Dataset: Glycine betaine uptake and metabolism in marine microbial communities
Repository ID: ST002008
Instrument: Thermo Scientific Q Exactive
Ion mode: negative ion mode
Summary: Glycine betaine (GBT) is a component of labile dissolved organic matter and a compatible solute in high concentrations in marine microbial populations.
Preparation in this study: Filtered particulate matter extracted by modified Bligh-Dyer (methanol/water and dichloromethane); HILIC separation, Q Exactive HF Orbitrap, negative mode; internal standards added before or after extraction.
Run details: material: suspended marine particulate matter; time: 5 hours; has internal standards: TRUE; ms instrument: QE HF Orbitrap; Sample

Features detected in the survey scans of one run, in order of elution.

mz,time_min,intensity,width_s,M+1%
227.9865,16.13,1.7e5,11,-
61.0269,16.14,3.5e5,38,-
198.9556,16.14,1.7e5,24,-
132.9833,16.17,5.0e5,160,-
143.9147,16.17,1.4e5,7,-
166.0535,16.17,1.1e5,8,-
60.9670,16.19,2.0e5,12,-
191.9752,16.21,7.2e4,9,-
236.9145,16.22,1.3e5,10,-
177.0775,16.24,1.4e5,17,-
137.9396,16.25,1.4e5,33,-
134.0350,16.27,3.3e5,9,-
80.0105,16.27,1.2e5,43,-
116.9274,16.28,4.7e5,8,-
105.0447,16.28,3.8e5,4,-
121.0509,16.28,3.8e5,8,-
122.0349,16.28,3.8e5,8,-
118.0400,16.28,3.6e5,7,-
159.0669,16.28,2.8e5,6,-
121.0396,16.28,2.0e5,11,-
186.0779,16.28,1.8e5,11,-
137.0347,16.28,1.3e5,8,-
146.0238,16.28,8.1e4,13,-
256.9111,16.30,2.1e5,10,-
61.9981,16.31,2.1e5,6,-
184.9374,16.31,1.0e5,7,-
63.9994,16.33,2.1e5,27,-
129.0911,16.33,1.2e5,15,-
304.9209,16.35,9.2e4,4,-
140.9646,16.36,3.8e5,125,-
91.0209,16.38,2.2e5,39,-
93.0082,16.38,2.0e5,16,-
99.0188,16.38,1.7e5,23,-
144.0558,16.38,1.2e5,8,-
61.0169,16.39,3.3e5,8,-
60.9668,16.39,2.4e5,18,-
222.9297,16.39,9.7e4,4,-
87.0187,16.39,9.0e4,8,-
232.9241,16.41,1.6e5,15,-
203.9285,16.42,2.0e5,8,-
236.9146,16.42,1.3e5,7,-
129.0911,16.42,1.3e5,18,-
112.9845,16.42,1.1e5,21,-
125.8988,16.42,1.0e5,10,-
314.8811,16.42,8.9e4,12,-
74.0235,16.44,2.0e5,38,-
348.8698,16.44,1.4e5,11,-
65.0133,16.46,5.9e5,7,-
92.0242,16.46,4.5e5,6,-
227.9836,16.46,2.2e5,73,-
322.9189,16.46,1.5e5,14,-
68.0130,16.47,5.0e5,22,-
82.0286,16.47,4.8e5,6,-
136.0506,16.47,4.4e5,9,-
148.0507,16.47,3.9e5,5,-
95.0239,16.47,2.6e5,9,-
107.0240,16.47,2.5e5,4,-
137.0347,16.47,2.4e5,3,-
124.0506,16.47,1.9e5,13,-
138.0663,16.47,1.8e5,16,-
125.0346,16.47,1.8e5,19,-
245.9140,16.47,1.3e5,7,-
174.9405,16.47,1.0e5,8,-
60.9820,16.49,6.4e5,8,-
80.9156,16.49,1.2e5,10,-
60.9787,16.50,2.3e5,71,-
339.9045,16.52,1.4e5,42,-
114.9351,16.53,1.9e5,44,-
293.1765,16.53,1.1e5,8,-
223.9248,16.55,1.4e5,7,-
99.9246,16.55,1.2e5,8,-
248.9223,16.57,1.5e5,22,-
157.0511,16.58,6.3e5,4,-
130.0400,16.58,5.9e5,4,-
171.0667,16.58,5.6e5,5,-
148.0506,16.58,5.5e5,4,-
131.0353,16.58,5.5e5,6,-
163.0617,16.58,5.4e5,4,-
120.0556,16.58,5.1e5,5,-
121.0509,16.58,4.8e5,9,-
90.0086,16.58,3.7e5,7,-
122.0349,16.58,3.7e5,6,-
118.0400,16.58,3.7e5,5,-
175.0619,16.58,3.5e5,5,-
133.0510,16.58,3.2e5,5,-
162.0665,16.58,3.0e5,4,-
186.0779,16.58,2.8e5,4,-
187.0620,16.58,2.8e5,6,-
198.0779,16.58,2.7e5,6,-
177.0775,16.58,2.3e5,6,-
124.0506,16.58,2.3e5,23,-
189.0776,16.58,2.2e5,26,-
121.0396,16.58,2.2e5,4,-
93.0082,16.58,2.1e5,12,-
144.0558,16.58,2.0e5,12,-
149.0459,16.58,1.9e5,12,-
112.9981,16.58,1.4e5,20,-
249.9702,16.58,1.3e5,13,-
116.0244,16.58,1.3e5,9,-
61.0053,16.60,2.4e5,35,-
84.0079,16.60,1.8e5,50,-
222.9298,16.60,1.4e5,12,-
266.9092,16.60,1.2e5,7,-
244.9034,16.61,1.2e5,8,-
346.8764,16.61,8.6e4,11,-
87.0188,16.63,1.0e5,9,-
103.9978,16.64,8.4e4,8,-
117.0183,16.66,1.1e5,18,-
191.9752,16.66,8.8e4,8,-
173.0824,16.67,1.6e5,8,-
98.9656,16.69,1.8e5,55,-
174.9736,16.69,8.7e4,14,-
125.8990,16.71,1.0e5,7,-
184.9372,16.71,7.9e4,7,-
91.0290,16.72,6.4e5,18,-
68.0130,16.72,4.1e5,7,-
66.0085,16.72,3.2e5,9,-
107.0240,16.72,2.7e5,7,-
107.0433,16.72,2.7e5,22,-
265.9103,16.72,2.3e5,85,-
97.0396,16.72,2.2e5,25,-
256.9467,16.72,2.1e5,136,-
110.0348,16.72,2.0e5,32,-
80.0105,16.74,1.3e5,23,-
112.9845,16.74,1.3e5,17,-
114.0185,16.74,1.3e5,14,-
249.9219,16.74,1.2e5,8,-
60.9569,16.75,3.7e5,44,-
198.9556,16.75,1.4e5,23,-
92.0494,16.77,1.6e5,48,-
198.0780,16.77,1.4e5,10,-
304.9205,16.77,1.1e5,4,-
63.9995,16.80,1.8e5,17,-
245.9138,16.82,2.3e5,8,-
249.9703,16.82,1.2e5,14,-
72.0079,16.83,1.2e5,9,-
61.0047,16.88,2.2e5,23,-
227.9804,16.88,1.9e5,8,-
61.0270,16.94,3.5e5,40,-
60.9740,16.96,1.4e5,21,-
141.0004,16.97,1.2e5,19,-
111.0552,17.02,1.9e5,9,-
198.9556,17.02,1.6e5,31,-
149.0458,17.02,1.5e5,15,-
112.9846,17.04,1.1e5,8,-
244.9034,17.04,1.0e5,6,-
214.9333,17.05,2.2e5,110,-
137.9396,17.05,1.4e5,33,-
63.9995,17.07,1.5e5,16,-
137.0348,17.07,1.2e5,13,-
172.0621,17.07,1.2e5,9,-
131.0353,17.08,3.5e5,15,-
236.9146,17.08,1.2e5,11,-
66.0085,17.10,3.4e5,14,-
338.8962,17.10,1.4e5,19,-
61.9984,17.11,2.2e5,14,-
232.9241,17.11,1.5e5,7,-
184.9374,17.11,1.2e5,8,-
228.9326,17.14,1.0e5,8,-
131.0354,17.18,4.6e5,9,-
166.0535,17.18,1.2e5,40,-
60.9736,17.19,1.5e5,6,-
118.0399,17.21,4.8e5,7,-
105.0446,17.21,3.9e5,19,-
190.9743,17.21,2.4e5,73,-
144.0558,17.21,2.3e5,8,-
172.0623,17.21,1.9e5,7,-
160.0509,17.21,1.9e5,8,-
92.0494,17.21,1.5e5,43,-
189.0775,17.21,1.5e5,20,-
146.0715,17.21,1.3e5,8,-
164.0456,17.21,1.1e5,16,-
60.9667,17.22,1.3e5,10,-
61.0033,17.24,2.2e5,4,-
249.9703,17.24,1.4e5,63,-
80.0105,17.24,1.3e5,19,-
253.9026,17.25,2.1e5,72,-
111.0552,17.25,1.9e5,19,-
149.0459,17.25,1.8e5,18,-
137.9395,17.25,1.5e5,10,-
216.0889,17.25,1.3e5,9,-
114.0185,17.25,1.1e5,5,-
192.9716,17.25,1.1e5,10,-
339.9045,17.27,1.2e5,8,-
61.9910,17.27,1.1e5,9,-
159.0669,17.29,3.0e5,10,-
61.9982,17.29,2.1e5,14,-
236.9149,17.29,1.4e5,15,-
190.0730,17.29,1.4e5,8,-
232.9238,17.29,1.2e5,18,-
222.9298,17.32,1.1e5,21,-
60.9788,17.33,2.1e5,16,-
244.9035,17.33,1.1e5,5,-
132.9833,17.35,5.2e5,94,-
265.9102,17.35,2.5e5,20,-
188.9538,17.35,2.3e5,64,-
203.9284,17.35,1.7e5,37,-
138.0187,17.36,9.9e4,22,-
314.8821,17.38,1.0e5,5,-
125.8988,17.38,1.0e5,8,-
214.0797,17.40,1.7e5,22,-
248.9223,17.40,1.5e5,24,-
141.0004,17.40,8.8e4,9,-
245.9139,17.41,1.7e5,25,-
174.9737,17.41,1.1e5,9,-
129.0911,17.41,8.5e4,10,-
66.0085,17.43,2.6e5,21,-
121.0397,17.44,2.2e5,8,-
146.0350,17.44,1.5e5,7,-
338.8964,17.44,1.2e5,12,-
111.0189,17.44,1.1e5,15,-
314.8811,17.50,8.2e4,7,-
61.0270,17.54,3.4e5,14,-
256.9111,17.54,1.5e5,35,-
72.0079,17.54,1.1e5,8,-
339.9046,17.55,1.7e5,51,-
274.9095,17.55,1.2e5,6,-
112.9845,17.55,1.1e5,14,-
125.8988,17.55,9.3e4,9,-
146.0715,17.55,9.2e4,7,-
117.0183,17.57,1.4e5,29,-
122.0349,17.58,4.1e5,17,-
123.0553,17.58,3.5e5,9,-
60.9571,17.58,1.8e5,6,-
173.0461,17.58,1.8e5,7,-
253.9026,17.58,1.7e5,19,-
114.0185,17.58,1.7e5,37,-
84.0079,17.58,1.6e5,33,-
137.0346,17.58,1.4e5,20,-
257.9214,17.61,1.1e5,14,-
121.0509,17.63,5.7e5,7,-
131.0354,17.63,5.3e5,7,-
171.0669,17.63,5.0e5,7,-
157.0511,17.63,4.7e5,7,-
130.0401,17.63,4.5e5,7,-
162.0665,17.63,2.3e5,6,-
187.0618,17.63,2.1e5,6,-
160.0509,17.63,1.7e5,7,-
93.0082,17.63,1.6e5,8,-
161.0459,17.63,1.3e5,7,-
184.0622,17.63,9.9e4,7,-
315.8840,17.65,8.8e4,7,-
222.9296,17.66,1.4e5,26,-
232.9241,17.66,1.3e5,19,-
60.9667,17.68,1.8e5,11,-
75.9934,17.69,3.8e5,253,-
61.0028,17.69,2.7e5,6,-
63.9995,17.69,1.5e5,37,-
286.8886,17.71,1.7e5,18,-
80.9156,17.72,1.3e5,8,-
92.0242,17.74,6.6e5,4,-
163.0617,17.74,6.3e5,4,-
68.0130,17.74,6.0e5,4,-
157.0512,17.74,5.5e5,4,-
175.0619,17.74,5.5e5,4,-
130.0401,17.74,5.3e5,4,-
122.0349,17.74,5.2e5,4,-
120.0556,17.74,5.2e5,4,-
121.0509,17.74,5.0e5,10,-
105.0447,17.74,4.7e5,5,-
134.0350,17.74,4.6e5,6,-
107.0240,17.74,4.3e5,5,-
118.0400,17.74,4.3e5,6,-
133.0510,17.74,4.0e5,5,-
186.0780,17.74,3.5e5,5,-
124.0506,17.74,3.2e5,4,-
147.0667,17.74,3.0e5,11,-
138.0663,17.74,2.7e5,14,-
160.0507,17.74,2.6e5,9,-
121.0396,17.74,2.5e5,6,-
177.0774,17.74,2.4e5,16,-
189.0775,17.74,2.3e5,4,-
99.0187,17.74,2.3e5,3,-
144.0557,17.74,2.3e5,9,-
125.0346,17.74,2.1e5,9,-
97.0395,17.74,2.1e5,15,-
202.0730,17.74,1.7e5,11,-
173.0824,17.74,1.5e5,15,-
98.9656,17.74,1.5e5,39,-
148.9610,17.79,5.0e5,330,-
140.9646,17.79,4.3e5,183,-
61.0046,17.79,2.8e5,10,-
157.0115,17.79,7.7e4,7,-
61.0269,17.82,3.0e5,21,-
105.9348,17.82,1.5e5,34,-
248.9223,17.82,1.4e5,8,-
203.9285,17.83,1.5e5,20,-
117.0186,17.83,1.3e5,8,-
136.0506,17.85,5.0e5,8,-
66.0085,17.85,4.0e5,4,-
206.9521,17.85,3.0e5,28,-
189.0774,17.85,1.9e5,9,-
152.0457,17.85,1.3e5,8,-
60.9668,17.87,1.7e5,8,-
61.0169,17.88,2.0e5,7,-
245.9138,17.88,1.7e5,16,-
137.0346,17.88,1.1e5,7,-
133.9840,17.90,2.1e5,16,-
236.9148,17.90,1.2e5,6,-
238.9486,17.91,2.9e5,14,-
172.0622,17.93,1.5e5,7,-
80.0105,17.93,1.3e5,15,-
253.9027,17.94,2.0e5,14,-
314.8815,17.94,9.4e4,8,-
192.9718,17.94,9.3e4,9,-
96.0556,17.96,1.4e5,10,-
149.9618,17.96,1.1e5,7,-
109.9408,17.96,1.1e5,7,-
141.0004,17.97,1.2e5,9,-
184.9373,17.99,1.2e5,46,-
244.9036,17.99,1.2e5,9,-
265.9103,18.02,2.3e5,10,-
60.9777,18.02,1.9e5,15,-
61.0099,18.02,1.6e5,20,-
133.0509,18.04,5.1e5,15,-
159.0668,18.04,4.5e5,11,-
175.0618,18.04,3.8e5,9,-
119.0240,18.04,3.1e5,6,-
137.9396,18.04,1.7e5,48,-
202.0731,18.04,1.6e5,9,-
94.0286,18.04,9.7e4,11,-
214.0805,18.05,2.0e5,39,-
171.1383,18.05,1.7e5,34,-
108.0192,18.07,4.1e5,8,-
107.0240,18.07,3.8e5,15,-
65.9972,18.07,2.9e5,5,-
82.0286,18.08,5.0e5,7,-
94.9794,18.08,4.4e5,30,-
61.0068,18.08,2.2e5,16,-
61.0016,18.10,6.4e5,6,-
105.0447,18.10,5.3e5,10,-
157.0511,18.10,4.0e5,5,-
147.0667,18.10,3.3e5,8,-
187.0619,18.10,2.6e5,18,-
84.0079,18.10,1.8e5,26,-
133.0590,18.10,1.2e5,9,-
135.9441,18.12,3.5e5,61,-
114.0185,18.12,1.9e5,6,-
96.0556,18.12,1.5e5,6,-
87.0188,18.12,9.1e4,8,-
198.9556,18.13,1.3e5,23,-
143.9147,18.13,1.2e5,9,-
89.0232,18.15,1.4e5,9,-
257.9213,18.15,1.2e5,8,-
211.9173,18.16,8.4e4,8,-
80.0105,18.18,1.6e5,24,-
245.9139,18.18,1.5e5,5,-
61.0267,18.19,2.8e5,7,-
348.8698,18.19,1.1e5,7,-
203.9283,18.19,8.6e4,9,-
112.9845,18.21,1.3e5,24,-
116.9274,18.22,4.0e5,173,-
61.0169,18.22,3.3e5,27,-
60.9790,18.22,2.3e5,13,-
60.7633,18.22,1.4e5,7,-
165.0186,18.24,1.5e5,36,-
129.0547,18.24,8.2e4,5,-
131.0353,18.26,6.3e5,4,-
159.0668,18.26,4.2e5,27,-
93.0082,18.26,2.3e5,10,-
236.9148,18.26,1.4e5,8,-
184.9372,18.27,1.0e5,10,-
222.9298,18.29,1.3e5,6,-
105.9348,18.29,1.1e5,22,-
192.9718,18.30,8.9e4,10,-
189.0776,18.32,3.0e5,11,-
148.0507,18.33,5.1e5,7,-
198.0781,18.33,2.8e5,5,-
146.0714,18.33,2.1e5,23,-
216.0888,18.33,1.6e5,36,-
172.0621,18.33,1.5e5,17,-
161.0460,18.33,1.4e5,23,-
225.0891,18.33,1.3e5,9,-
96.0556,18.33,1.1e5,8,-
120.0556,18.35,4.4e5,6,-
165.0774,18.35,1.2e5,7,-
166.0535,18.35,1.1e5,14,-
174.9404,18.35,1.1e5,6,-
322.9188,18.37,9.0e4,8,-
60.9668,18.38,2.3e5,40,-
114.0185,18.38,1.8e5,32,-
256.8905,18.38,1.1e5,5,-
339.9044,18.38,9.8e4,5,-
133.9841,18.40,1.7e5,25,-
171.1383,18.41,1.5e5,7,-
72.0079,18.43,1.4e5,6,-
99.0188,18.44,2.3e5,28,-
61.0088,18.44,1.9e5,8,-
111.0188,18.44,1.8e5,25,-
134.0714,18.44,1.4e5,22,-
94.0034,18.44,1.0e5,7,-
165.0773,18.44,9.5e4,4,-
140.0456,18.47,1.3e5,17,-
198.9555,18.47,1.2e5,14,-
68.0130,18.49,6.5e5,10,-
66.0085,18.49,4.2e5,12,-
138.0663,18.49,2.6e5,15,-
63.9994,18.49,1.7e5,23,-
113.0345,18.49,1.7e5,11,-
112.9845,18.49,1.5e5,33,-
